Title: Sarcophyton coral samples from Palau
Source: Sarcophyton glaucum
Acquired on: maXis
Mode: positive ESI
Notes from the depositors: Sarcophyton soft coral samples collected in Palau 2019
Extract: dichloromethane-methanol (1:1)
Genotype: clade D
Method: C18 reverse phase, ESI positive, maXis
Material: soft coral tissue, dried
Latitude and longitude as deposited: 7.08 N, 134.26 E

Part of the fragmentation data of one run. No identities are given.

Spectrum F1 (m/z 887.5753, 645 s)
[887.576, 27]
[870.565, 7]
[869.566, 12]
[610.274, 17]
[609.270, 45]
[608.263, 14]
[593.267, 8]
[592.264, 41]
[591.260, 100]
[559.232, 7]
[549.247, 8]
[531.236, 12]

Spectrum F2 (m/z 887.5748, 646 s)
[887.574, 26]
[885.560, 5]
[870.566, 7]
[869.563, 11]
[611.277, 4]
[610.273, 18]
[609.271, 48]
[608.263, 14]
[593.266, 7]
[592.262, 41]
[591.259, 100]
[559.231, 8]
[549.247, 8]
[531.238, 10]

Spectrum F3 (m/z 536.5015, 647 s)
[534.463, 41]
[534.415, 20]
[533.462, 61]
[533.368, 25]
[500.274, 21]
[499.271, 20]
[431.331, 23]
[300.316, 64]
[299.291, 24]
[298.253, 22]
[284.996, 23]
[284.314, 36]
[284.280, 34]
[283.187, 41]
[282.261, 94]
[280.248, 89]
[278.273, 27]
[265.255, 24]
[264.253, 76]
[256.244, 30]
[253.200, 100]
[239.215, 25]
[165.100, 32]
[151.086, 30]
[145.073, 25]
[137.104, 37]
[123.087, 22]
[114.067, 26]
[113.065, 70]
[81.033, 23]

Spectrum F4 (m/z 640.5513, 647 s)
[640.551, 100]
[638.533, 43]
[637.483, 4]
[383.253, 2]
[356.270, 2]
[298.196, 6]
[297.193, 24]
[296.180, 2]
[295.175, 5]
[285.266, 2]
[267.253, 3]
[195.153, 4]
[193.135, 2]
[177.140, 4]
[144.074, 3]
[112.045, 2]
[109.071, 2]
[95.052, 5]
[84.993, 12]

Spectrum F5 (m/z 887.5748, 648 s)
[887.574, 27]
[885.560, 6]
[870.567, 7]
[869.564, 11]
[610.274, 18]
[609.270, 47]
[608.262, 15]
[593.265, 9]
[592.263, 43]
[591.260, 100]
[559.232, 8]
[549.247, 8]
[532.240, 4]
[531.237, 12]

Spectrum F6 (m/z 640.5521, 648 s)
[640.551, 100]
[638.537, 41]
[637.481, 7]
[325.226, 3]
[298.195, 4]
[297.193, 22]
[296.180, 2]
[295.176, 9]
[285.267, 3]
[267.253, 4]
[195.153, 5]
[193.137, 3]
[178.144, 2]
[177.138, 4]
[171.041, 3]
[151.123, 2]
[144.075, 4]
[99.011, 2]
[97.068, 2]
[95.051, 2]
[84.993, 19]
[81.033, 2]

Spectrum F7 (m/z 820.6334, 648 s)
[820.633, 100]
[818.610, 1]
[817.604, 2]
[753.553, 1]
[184.053, 1]

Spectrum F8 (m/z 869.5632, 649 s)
[869.563, 100]
[867.722, 2]
[867.647, 4]
[594.279, 3]
[593.266, 9]
[592.261, 26]
[591.261, 49]
[533.247, 3]
[104.075, 3]

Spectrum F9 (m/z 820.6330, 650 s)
[820.633, 100]
[818.636, 1]
[817.655, 1]
[817.604, 2]
[759.528, 1]
[640.568, 1]
[496.321, 1]
[349.146, 1]
[184.050, 2]
[157.073, 1]

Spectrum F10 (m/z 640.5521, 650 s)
[640.552, 100]
[638.537, 32]
[638.485, 11]
[637.483, 12]
[356.266, 2]
[353.200, 3]
[325.221, 2]
[323.210, 2]
[298.198, 4]
[297.193, 17]
[296.185, 2]
[295.179, 5]
[285.265, 2]
[267.252, 2]
[196.155, 2]
[195.153, 5]
[193.135, 2]
[177.141, 5]
[175.124, 1]
[151.123, 2]
[144.075, 2]
[111.086, 2]
[111.050, 1]
[107.054, 2]
[97.070, 2]
[95.051, 3]
[85.997, 1]
[84.993, 17]
[83.051, 1]

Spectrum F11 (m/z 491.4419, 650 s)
[254.207, 4]
[253.199, 30]
[249.167, 6]
[236.194, 26]
[235.188, 100]
[179.120, 7]
[166.103, 5]
[165.103, 25]
[151.084, 14]
[147.091, 5]
[137.068, 5]
[133.070, 6]
[123.088, 7]
[113.065, 5]
[95.051, 5]
[95.015, 5]
[81.035, 5]
[80.997, 6]

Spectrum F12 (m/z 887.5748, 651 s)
[887.574, 24]
[870.567, 7]
[869.562, 10]
[610.273, 18]
[609.270, 48]
[608.263, 15]
[593.266, 8]
[592.263, 42]
[591.259, 100]
[559.233, 9]
[549.246, 8]
[532.239, 5]
[531.237, 12]
